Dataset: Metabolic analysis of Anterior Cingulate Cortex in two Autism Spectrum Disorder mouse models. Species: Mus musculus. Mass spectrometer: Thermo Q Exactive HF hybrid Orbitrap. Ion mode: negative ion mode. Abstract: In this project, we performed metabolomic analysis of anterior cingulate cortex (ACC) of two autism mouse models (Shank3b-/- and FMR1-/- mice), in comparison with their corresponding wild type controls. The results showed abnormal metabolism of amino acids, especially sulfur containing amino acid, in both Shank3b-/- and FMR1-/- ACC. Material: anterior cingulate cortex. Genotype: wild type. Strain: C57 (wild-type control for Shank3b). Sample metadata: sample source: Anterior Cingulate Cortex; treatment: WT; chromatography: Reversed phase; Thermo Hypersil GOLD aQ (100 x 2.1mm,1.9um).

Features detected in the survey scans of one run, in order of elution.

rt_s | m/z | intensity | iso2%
32 | 209.948 | 1.3e5 | -
32 | 106.929 | 1.2e5 | -
32 | 163.953 | 1.1e5 | -
33 | 236.037 | 6.7e5 | -
33 | 470.883 | 1.6e5 | -
33 | 567.837 | 1.5e5 | -
33 | 370.794 | 1.4e5 | -
33 | 237.035 | 1.3e5 | -
33 | 369.795 | 1.3e5 | -
33 | 398.983 | 1.1e5 | -
33 | 149.919 | 1.1e5 | -
33 | 235.908 | 8.6e5 | -
33 | 233.868 | 8.5e5 | -
33 | 449.899 | 7.5e5 | -
33 | 234.910 | 4.8e5 | -
33 | 232.870 | 4.3e5 | -
33 | 229.930 | 3.7e5 | -
33 | 565.840 | 3.7e5 | -
33 | 217.003 | 3.3e5 | -
33 | 115.077 | 3.0e5 | -
33 | 433.887 | 2.6e5 | -
33 | 389.877 | 2.1e5 | -
33 | 167.930 | 2.1e5 | -
33 | 169.909 | 2.0e5 | -
33 | 217.961 | 2.0e5 | -
33 | 434.885 | 1.9e5 | -
33 | 353.944 | 1.8e5 | -
33 | 432.888 | 1.6e5 | -
33 | 210.922 | 1.5e5 | -
33 | 469.885 | 1.4e5 | -
33 | 234.865 | 1.3e5 | -
33 | 272.939 | 1.3e5 | -
33 | 404.895 | 1.1e5 | -
33 | 257.926 | 1.1e5 | -
33 | 407.888 | 1.0e5 | -
34 | 162.931 | 1.9e5 | -
34 | 184.896 | 1.8e5 | -
34 | 102.064 | 1.2e5 | -
34 | 289.897 | 1.0e5 | -
36 | 129.093 | 1.9e5 | -
37 | 146.025 | 8.9e5 | -
40 | 236.043 | 2.4e5 | -
40 | 235.045 | 1.4e5 | -
41 | 121.030 | 6.8e5 | -
41 | 171.021 | 2.2e5 | -
41 | 235.913 | 1.6e5 | -
42 | 235.038 | 1.5e5 | -
43 | 235.908 | 2.9e5 | -
43 | 234.910 | 1.8e5 | -
45 | 235.911 | 2.4e5 | -
45 | 234.914 | 1.5e5 | -
47 | 204.031 | 5.5e5 | -
47 | 269.249 | 2.0e5 | -
47 | 235.042 | 1.7e5 | -
47 | 235.905 | 1.6e5 | -
51 | 255.228 | 1.3e5 | -
51 | 117.929 | 5.5e5 | -
51 | 236.042 | 2.3e5 | -
51 | 235.044 | 1.4e5 | -
53 | 117.929 | 5.8e5 | -
56 | 117.929 | 6.3e5 | -
56 | 235.909 | 2.7e5 | -
56 | 234.911 | 1.6e5 | -
57 | 235.040 | 1.6e5 | -
58 | 127.002 | 1.2e5 | -
58 | 279.233 | 6.1e5 | -
59 | 236.044 | 1.1e5 | -
59 | 281.249 | 8.3e5 | -
60 | 285.888 | 1.5e5 | -
60 | 236.039 | 2.7e5 | -
61 | 201.026 | 7.4e5 | -
61 | 203.024 | 1.2e5 | -
61 | 200.174 | 1.0e5 | -
61 | 235.912 | 1.9e5 | -
61 | 235.044 | 1.4e5 | -
61 | 235.907 | 2.8e5 | -
61 | 234.909 | 1.6e5 | -
61 | 236.044 | 1.2e5 | -
62 | 241.218 | 1.1e5 | -
62 | 240.052 | 2.2e5 | -
62 | 376.980 | 1.7e5 | -
62 | 234.914 | 1.1e5 | -
62 | 118.925 | 3.1e5 | -
63 | 236.040 | 2.6e5 | -
63 | 320.063 | 1.0e6 | -
63 | 234.873 | 1.1e5 | -
63 | 238.913 | 9.2e5 | -
63 | 302.052 | 7.2e5 | -
63 | 114.934 | 4.3e5 | -
63 | 316.891 | 3.2e5 | -
63 | 195.906 | 2.9e5 | -
63 | 118.927 | 2.6e5 | -
63 | 237.917 | 2.4e5 | -
63 | 239.913 | 1.9e5 | -
63 | 240.909 | 1.6e5 | -
63 | 240.871 | 1.4e5 | -
63 | 238.871 | 1.4e5 | -
63 | 110.025 | 1.1e5 | -
63 | 286.058 | 1.0e5 | -
64 | 216.854 | 1.2e6 | -
64 | 117.929 | 1.1e6 | -
64 | 404.132 | 4.5e5 | -
64 | 424.920 | 3.5e5 | -
64 | 512.846 | 3.2e5 | -
64 | 419.025 | 2.8e5 | -
64 | 217.854 | 2.6e5 | -
64 | 511.848 | 2.6e5 | -
64 | 390.116 | 2.6e5 | -
64 | 376.101 | 1.7e5 | -
64 | 192.912 | 1.0e5 | -
65 | 396.904 | 8.8e5 | 11
65 | 364.876 | 8.3e5 | -
65 | 425.918 | 7.5e5 | -
65 | 308.979 | 7.0e5 | -
65 | 455.929 | 6.4e5 | -
65 | 380.016 | 6.0e5 | -
65 | 631.058 | 5.1e5 | -
65 | 241.012 | 4.9e5 | -
65 | 211.002 | 4.7e5 | -
65 | 325.066 | 4.3e5 | -
65 | 320.979 | 4.2e5 | -
65 | 438.915 | 3.8e5 | -
65 | 205.036 | 3.6e5 | -
65 | 289.068 | 3.5e5 | -
65 | 678.986 | 3.4e5 | -
65 | 328.943 | 3.3e5 | -
65 | 497.067 | 3.3e5 | -
65 | 454.931 | 3.2e5 | -
65 | 735.905 | 3.1e5 | -
65 | 271.058 | 2.9e5 | -
65 | 183.996 | 2.8e5 | -
65 | 390.982 | 2.3e5 | -
65 | 287.995 | 2.2e5 | -
65 | 226.036 | 2.2e5 | -
65 | 734.906 | 1.9e5 | -
65 | 241.083 | 1.8e5 | -
65 | 225.008 | 1.6e5 | -
65 | 419.989 | 1.6e5 | -
65 | 330.939 | 1.5e5 | -
65 | 367.449 | 1.5e5 | -
65 | 329.940 | 1.5e5 | -
65 | 699.999 | 1.5e5 | -
65 | 323.886 | 1.4e5 | -
65 | 304.877 | 1.3e5 | -
65 | 643.081 | 1.3e5 | -
65 | 232.976 | 1.3e5 | -
65 | 420.993 | 1.3e5 | -
65 | 422.088 | 1.1e5 | -
65 | 630.062 | 1.1e5 | -
66 | 248.935 | 9.5e5 | -
66 | 525.020 | 7.0e5 | -
66 | 362.881 | 5.9e5 | -
66 | 353.005 | 4.7e5 | -
66 | 365.874 | 4.6e5 | -
66 | 202.950 | 4.6e5 | -
66 | 586.937 | 4.3e5 | -
66 | 247.937 | 4.2e5 | -
66 | 645.074 | 3.5e5 | -
66 | 587.936 | 3.3e5 | -
66 | 196.977 | 3.2e5 | -
66 | 551.031 | 2.8e5 | -
66 | 579.028 | 2.6e5 | -
66 | 358.055 | 1.7e5 | -
66 | 116.949 | 1.7e5 | -
66 | 156.945 | 1.4e5 | -
66 | 292.945 | 1.4e5 | -
66 | 107.927 | 1.2e5 | -
66 | 106.929 | 1.2e5 | -
67 | 184.955 | 7.0e5 | -
67 | 290.946 | 5.1e5 | -
67 | 332.007 | 5.1e5 | -
67 | 331.009 | 3.8e5 | -
67 | 436.957 | 3.4e5 | -
67 | 310.954 | 2.2e5 | -
67 | 273.002 | 2.1e5 | -
67 | 318.095 | 1.8e5 | -
67 | 100.934 | 1.6e5 | -
67 | 204.945 | 1.6e5 | -
67 | 116.921 | 1.4e5 | -
67 | 284.912 | 1.2e6 | -
67 | 261.073 | 1.1e6 | -
67 | 249.953 | 1.0e6 | -
67 | 219.012 | 7.9e5 | -
67 | 405.009 | 7.1e5 | -
67 | 306.941 | 6.2e5 | -
67 | 506.970 | 6.1e5 | -
67 | 248.956 | 5.7e5 | -
67 | 247.058 | 5.6e5 | -
67 | 563.114 | 5.6e5 | -
67 | 328.918 | 5.2e5 | -
67 | 257.078 | 5.0e5 | -
67 | 336.017 | 4.4e5 | -
67 | 243.063 | 4.3e5 | -
67 | 229.047 | 3.9e5 | -
67 | 338.067 | 2.6e5 | -
67 | 348.105 | 2.5e5 | -
68 | 199.002 | 1.2e6 | -
68 | 363.997 | 8.4e5 | -
68 | 407.028 | 8.2e5 | -
68 | 207.015 | 8.1e5 | -
68 | 212.911 | 4.7e5 | -
68 | 179.885 | 4.5e5 | -
68 | 210.992 | 4.5e5 | -
68 | 330.045 | 4.5e5 | -
68 | 272.001 | 4.0e5 | -
68 | 174.737 | 3.7e5 | -
68 | 311.003 | 3.1e5 | -
68 | 174.846 | 2.5e5 | -
69 | 213.909 | 1.1e6 | -
69 | 112.041 | 1.0e6 | -
69 | 175.038 | 9.2e5 | -
69 | 285.928 | 7.6e5 | -
69 | 541.035 | 6.6e5 | -
69 | 241.060 | 6.3e5 | -
69 | 258.039 | 6.0e5 | -
69 | 387.045 | 5.7e5 | -
69 | 197.895 | 5.7e5 | -
69 | 617.110 | 4.9e5 | -
69 | 138.981 | 4.2e5 | -
69 | 247.972 | 4.1e5 | -
69 | 173.240 | 2.7e5 | -
70 | 288.950 | 9.6e5 | -
70 | 475.990 | 9.4e5 | -
70 | 348.971 | 9.1e5 | -
70 | 336.002 | 7.9e5 | -
70 | 337.042 | 7.8e5 | -
70 | 273.039 | 7.6e5 | -
70 | 378.013 | 7.4e5 | -
70 | 493.882 | 7.2e5 | -
70 | 271.105 | 6.2e5 | -
70 | 428.059 | 6.2e5 | -
70 | 363.983 | 5.4e5 | -
70 | 140.977 | 5.4e5 | -
70 | 196.023 | 5.0e5 | -
70 | 256.045 | 4.6e5 | -
70 | 171.007 | 3.9e5 | -
70 | 262.985 | 3.9e5 | -
70 | 189.052 | 3.3e5 | -
70 | 275.126 | 2.6e5 | -
70 | 160.062 | 2.2e5 | -
70 | 309.048 | 1.1e6 | -
70 | 384.038 | 1.1e6 | -
70 | 395.904 | 9.9e5 | -
70 | 275.945 | 9.8e5 | -
70 | 341.944 | 9.1e5 | -
70 | 295.032 | 8.4e5 | -
70 | 447.064 | 7.9e5 | -
70 | 228.050 | 7.9e5 | -
70 | 289.946 | 7.8e5 | -
70 | 331.956 | 7.4e5 | -
70 | 214.034 | 6.9e5 | -
70 | 303.024 | 6.4e5 | -
70 | 209.031 | 6.2e5 | -
70 | 423.920 | 5.8e5 | -
70 | 359.051 | 5.7e5 | -
70 | 463.038 | 5.3e5 | -
70 | 368.060 | 5.0e5 | -
70 | 323.048 | 4.9e5 | -
70 | 222.015 | 4.9e5 | -
70 | 277.034 | 3.6e5 | -
70 | 439.922 | 3.6e5 | -
70 | 133.028 | 3.2e5 | -
71 | 477.878 | 9.7e5 | -
71 | 406.020 | 9.3e5 | -
71 | 499.859 | 7.4e5 | -
71 | 339.022 | 6.6e5 | -
71 | 405.051 | 6.1e5 | -
71 | 353.038 | 6.0e5 | -
71 | 277.038 | 5.7e5 | -
71 | 357.918 | 5.4e5 | -
71 | 319.936 | 5.0e5 | -
71 | 250.032 | 4.4e5 | -
71 | 228.065 | 3.8e5 | -
71 | 398.987 | 3.3e5 | -
71 | 231.063 | 2.6e5 | -
72 | 189.989 | 1.1e6 | -
72 | 170.903 | 1.0e6 | -
72 | 241.961 | 1.0e6 | -
72 | 305.070 | 9.6e5 | -
72 | 432.089 | 8.4e5 | -
72 | 224.925 | 8.1e5 | -
72 | 428.976 | 7.3e5 | -
72 | 302.983 | 7.2e5 | -
72 | 219.979 | 7.0e5 | -
72 | 316.983 | 6.9e5 | -
72 | 195.051 | 6.4e5 | -
72 | 395.874 | 5.9e5 | -
72 | 542.870 | 5.7e5 | -
72 | 422.942 | 5.5e5 | -
72 | 337.012 | 5.4e5 | -
72 | 413.002 | 5.2e5 | -
72 | 227.945 | 4.8e5 | -
72 | 101.025 | 4.6e5 | -
72 | 466.932 | 4.2e5 | -
72 | 450.958 | 3.9e5 | -
72 | 301.010 | 3.9e5 | -
72 | 117.020 | 3.9e5 | -
72 | 154.013 | 3.8e5 | -
72 | 515.979 | 3.6e5 | -
72 | 172.900 | 3.4e5 | -
72 | 368.982 | 3.4e5 | -
72 | 444.950 | 3.3e5 | -
72 | 218.068 | 3.1e5 | -
72 | 550.096 | 2.9e5 | -
72 | 125.007 | 9.2e5 | -
72 | 418.002 | 9.1e5 | -
72 | 105.020 | 8.2e5 | -
72 | 569.909 | 8.0e5 | -
72 | 422.913 | 8.0e5 | -
72 | 116.973 | 6.7e5 | -
72 | 108.902 | 6.2e5 | -
72 | 449.950 | 6.0e5 | -
72 | 531.953 | 5.9e5 | -
72 | 257.935 | 5.2e5 | -
72 | 301.926 | 5.1e5 | -
72 | 317.900 | 5.0e5 | -
72 | 110.899 | 4.9e5 | -
72 | 388.958 | 4.8e5 | -
72 | 298.024 | 4.0e5 | -
72 | 491.934 | 4.0e5 | -
72 | 125.005 | 3.9e5 | -
72 | 404.932 | 3.9e5 | -
72 | 132.947 | 3.5e5 | -
72 | 214.049 | 3.5e5 | -
72 | 220.930 | 3.4e5 | -
72 | 211.930 | 3.3e5 | -
72 | 402.898 | 2.7e5 | -
73 | 218.995 | 1.2e6 | -
73 | 199.938 | 1.0e6 | -
73 | 245.044 | 9.6e5 | -
73 | 205.018 | 7.4e5 | -
73 | 314.098 | 6.6e5 | -
73 | 346.973 | 6.0e5 | -
73 | 596.947 | 5.9e5 | -
73 | 344.937 | 5.2e5 | -
73 | 300.082 | 5.1e5 | -
73 | 507.908 | 4.8e5 | -
73 | 220.992 | 4.5e5 | -
73 | 427.992 | 3.9e5 | -
73 | 477.996 | 3.8e5 | -
73 | 161.994 | 3.6e5 | -
73 | 118.970 | 2.3e5 | -
73 | 191.995 | 2.0e5 | -
74 | 265.021 | 1.1e6 | -
74 | 325.126 | 9.4e5 | -
74 | 272.087 | 8.2e5 | -
74 | 124.992 | 7.8e5 | -
74 | 280.995 | 7.4e5 | -
74 | 265.048 | 6.8e5 | -
74 | 251.033 | 6.0e5 | -
74 | 455.030 | 5.6e5 | -
74 | 352.054 | 5.0e5 | -
74 | 330.072 | 4.7e5 | -
74 | 267.007 | 4.3e5 | -
74 | 125.036 | 3.3e5 | -
74 | 270.108 | 3.1e5 | -
74 | 282.120 | 2.9e5 | -
74 | 336.080 | 2.7e5 | -
74 | 644.031 | 2.7e5 | -
74 | 288.061 | 2.7e5 | -
74 | 113.036 | 2.6e5 | -
74 | 249.054 | 2.6e5 | -
74 | 229.024 | 2.6e5 | -
74 | 390.037 | 2.5e5 | -
74 | 400.955 | 2.1e5 | -
74 | 487.101 | 2.0e5 | -
74 | 172.002 | 2.0e5 | -
75 | 271.104 | 1.2e6 | -
75 | 162.958 | 9.1e5 | -
75 | 286.103 | 7.9e5 | -
75 | 186.039 | 7.8e5 | -
75 | 232.024 | 6.3e5 | -
75 | 224.958 | 5.2e5 | -
75 | 213.050 | 4.8e5 | -
75 | 325.043 | 4.6e5 | -
75 | 281.023 | 4.5e5 | -
75 | 309.069 | 3.6e5 | -
75 | 253.993 | 3.6e5 | -
75 | 302.077 | 3.6e5 | -
75 | 256.092 | 2.7e5 | -
76 | 246.039 | 9.4e5 | -
76 | 205.964 | 8.6e5 | -
76 | 200.034 | 8.0e5 | -
76 | 294.030 | 7.0e5 | -
76 | 216.029 | 6.4e5 | -
76 | 230.044 | 5.8e5 | -
76 | 158.008 | 5.8e5 | -
76 | 253.031 | 5.8e5 | -
76 | 303.988 | 4.2e5 | -
76 | 423.020 | 3.7e5 | -
76 | 298.932 | 3.6e5 | -
76 | 407.046 | 3.6e5 | -
76 | 131.083 | 3.4e5 | -
76 | 186.018 | 3.3e5 | -
76 | 483.969 | 3.2e5 | -
76 | 202.013 | 3.1e5 | -
76 | 189.000 | 3.0e5 | -
76 | 204.966 | 2.5e5 | -
76 | 385.992 | 2.4e5 | -
76 | 167.044 | 2.4e5 | -
